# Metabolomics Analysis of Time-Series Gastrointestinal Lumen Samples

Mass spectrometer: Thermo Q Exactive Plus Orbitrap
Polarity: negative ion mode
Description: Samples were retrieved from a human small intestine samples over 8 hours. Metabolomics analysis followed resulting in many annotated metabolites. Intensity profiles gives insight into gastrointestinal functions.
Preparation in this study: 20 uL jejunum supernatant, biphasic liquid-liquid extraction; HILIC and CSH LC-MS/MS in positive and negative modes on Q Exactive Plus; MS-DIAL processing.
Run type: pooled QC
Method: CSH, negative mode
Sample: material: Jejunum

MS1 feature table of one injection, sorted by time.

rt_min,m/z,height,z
1.44,213.020,1.5e5,-
1.45,471.330,5.8e5,-
1.45,772.547,2.8e5,-
1.45,135.034,2.5e5,-
1.45,478.292,2.1e5,-
1.45,395.245,1.7e5,-
1.46,555.439,4.6e5,1
1.46,462.266,3.3e5,-
1.46,244.063,3.2e5,-
1.46,421.202,3.1e5,-
1.47,451.181,9.8e5,1
1.47,377.195,6.5e5,-
1.47,609.489,4.0e5,1
1.47,345.203,3.9e5,-
1.47,142.977,3.8e5,-
1.47,137.026,3.7e5,-
1.47,577.422,3.0e5,-
1.47,156.996,2.1e5,-
1.47,323.222,1.8e5,-
1.47,199.133,1.6e5,-
1.47,143.977,9.4e4,-
1.48,441.221,2.5e5,-
1.48,335.175,2.4e5,-
1.48,124.967,2.2e5,-
1.48,178.944,2.0e5,-
1.49,335.076,2.9e5,-
1.49,212.926,2.6e5,-
1.49,327.179,2.3e5,-
1.49,212.096,2.0e5,-
1.49,435.205,1.5e5,-
1.50,137.026,4.0e5,-
1.50,212.055,3.5e5,-
1.50,135.034,2.3e5,-
1.50,353.086,1.7e5,-
1.50,236.915,1.5e5,-
1.50,309.203,8.6e5,1
1.50,325.184,5.4e5,-
1.50,323.188,5.0e5,-
1.50,515.320,2.9e5,-
1.50,292.945,1.7e5,-
1.50,214.064,1.6e5,-
1.50,295.188,1.4e5,-
1.51,233.923,2.2e5,-
1.51,391.207,1.5e5,-
1.51,401.165,1.3e5,-
1.51,236.970,1.2e5,-
1.52,253.216,5.7e5,1
1.52,234.919,3.1e5,-
1.52,187.096,2.7e5,-
1.52,142.039,1.2e5,-
1.52,237.870,1.1e5,-
1.52,141.981,1.1e5,-
1.53,201.948,1.6e5,-
1.53,199.169,1.3e5,-
1.54,210.930,7.1e5,-
1.54,157.122,5.8e5,-
1.54,607.383,4.5e5,1
1.54,288.908,2.7e5,-
1.54,209.933,1.7e5,-
1.54,202.944,3.7e5,-
1.54,262.020,1.7e5,-
1.54,310.901,1.7e5,-
1.54,157.085,1.5e5,-
1.54,220.019,1.4e5,-
1.54,238.910,1.1e5,-
1.55,232.978,4.1e5,-
1.55,238.869,1.1e5,-
1.55,370.242,1.1e5,-
1.56,265.216,6.1e5,1
1.56,409.203,5.8e5,1
1.56,325.273,4.4e5,1
1.56,428.315,4.2e5,1
1.56,739.410,2.5e5,1
1.56,487.181,2.1e5,-
1.56,679.389,1.6e5,-
1.56,171.137,1.5e5,-
1.56,213.132,1.4e5,-
1.56,332.269,1.4e5,-
1.56,393.293,1.1e5,-
1.56,145.090,1.0e5,-
1.56,566.344,6.9e5,1
1.56,662.363,2.8e5,1
1.56,511.302,2.2e5,-
1.56,439.271,1.8e5,-
1.56,582.340,1.4e5,-
1.56,417.240,1.3e5,-
1.56,240.869,1.3e5,-
1.56,226.090,1.2e5,-
1.56,648.347,1.1e5,-
1.57,506.322,2.0e5,-
1.57,556.315,1.9e5,-
1.58,135.034,2.1e5,-
1.58,200.948,1.8e5,-
1.58,563.344,1.6e5,-
1.58,505.373,1.4e5,-
1.58,215.081,1.1e5,-
1.59,415.305,1.8e5,-
1.60,423.219,9.7e5,1
1.60,283.242,7.7e5,1
1.60,655.471,5.7e5,1
1.60,659.506,4.0e5,1
1.60,395.218,3.0e5,1
1.60,471.217,2.7e5,-
1.60,512.282,2.5e5,-
1.60,411.214,1.9e5,-
1.60,387.187,1.3e5,-
1.60,201.024,9.8e4,-
1.60,385.190,3.5e5,-
1.60,349.213,1.7e5,-
1.60,606.376,1.6e5,-
1.61,393.240,1.2e5,-
1.62,144.973,1.7e5,-
1.62,397.258,6.2e5,1
1.63,137.026,3.1e5,-
1.63,212.100,2.2e5,-
1.63,299.005,1.4e5,-
1.63,396.929,1.4e5,-
1.63,414.886,1.3e5,-
1.63,261.133,1.1e5,-
1.64,314.926,2.9e5,-
1.64,316.922,9.9e4,-
1.65,215.003,3.0e5,-
1.65,214.065,1.5e5,-
1.65,436.281,4.4e5,1
1.65,209.933,1.3e5,-
1.65,435.273,1.2e5,-
1.65,336.908,1.1e5,-
1.66,395.218,1.5e5,-
1.67,409.203,4.7e5,1
1.67,212.055,3.3e5,-
1.67,487.181,1.5e5,-
1.68,347.242,4.0e5,-
1.68,339.211,2.8e5,-
1.68,529.422,2.1e5,-
1.68,555.461,1.7e5,-
1.68,540.365,1.4e5,-
1.68,246.980,1.3e5,-
1.69,427.180,5.4e5,1
1.69,417.222,3.5e5,-
1.69,156.942,2.8e5,-
1.69,212.051,2.0e5,-
1.69,210.058,1.9e5,-
1.69,299.221,1.6e5,-
1.69,397.202,1.4e5,-
1.69,293.209,1.3e5,-
1.69,337.199,1.2e5,-
1.69,353.195,5.0e5,1
1.69,321.203,3.0e5,-
1.69,341.268,2.4e5,-
1.69,311.175,2.1e5,-
1.69,469.264,1.9e5,-
1.69,586.492,1.5e5,-
1.70,489.275,6.3e5,1
1.70,585.490,1.8e5,-
1.70,116.927,1.5e5,-
1.70,455.264,1.4e5,-
1.70,493.207,1.2e5,-
1.71,325.183,2.1e5,-
1.71,353.087,1.6e5,-
1.72,307.227,5.9e5,1
1.72,137.026,3.8e5,-
1.72,397.258,3.7e5,-
1.72,212.926,2.8e5,-
1.72,254.960,2.6e5,-
1.72,310.901,2.3e5,-
1.72,211.226,2.0e5,-
1.72,116.971,1.4e5,-
1.72,393.283,1.3e5,-
1.72,253.147,1.2e5,-
1.72,463.326,1.1e5,-
1.72,233.923,2.0e5,-
1.73,286.911,5.4e5,-
1.73,197.047,1.1e5,-
1.74,173.956,4.8e5,1
1.74,279.232,3.0e5,-
1.74,374.893,1.7e5,-
1.74,292.945,1.6e5,-
1.74,223.019,9.7e4,-
1.75,212.092,3.7e5,-
1.75,332.269,1.6e5,-
1.75,199.169,1.3e5,-
1.75,445.220,1.2e5,-
1.75,301.216,9.4e5,1
1.75,139.005,3.8e5,-
1.75,155.945,3.5e5,-
1.75,606.376,1.7e5,-
1.75,394.261,9.6e4,-
1.76,142.977,3.4e5,-
1.76,202.986,1.5e5,-
1.76,261.133,1.5e5,-
1.76,323.219,1.4e5,-
1.76,213.133,1.3e5,-
1.76,116.024,1.1e5,-
1.76,570.340,1.0e5,-
1.77,554.344,6.3e5,1
1.77,494.323,2.5e5,-
1.77,650.362,2.3e5,-
1.77,393.294,1.2e5,-
1.78,544.315,1.9e5,-
1.78,337.214,1.8e5,-
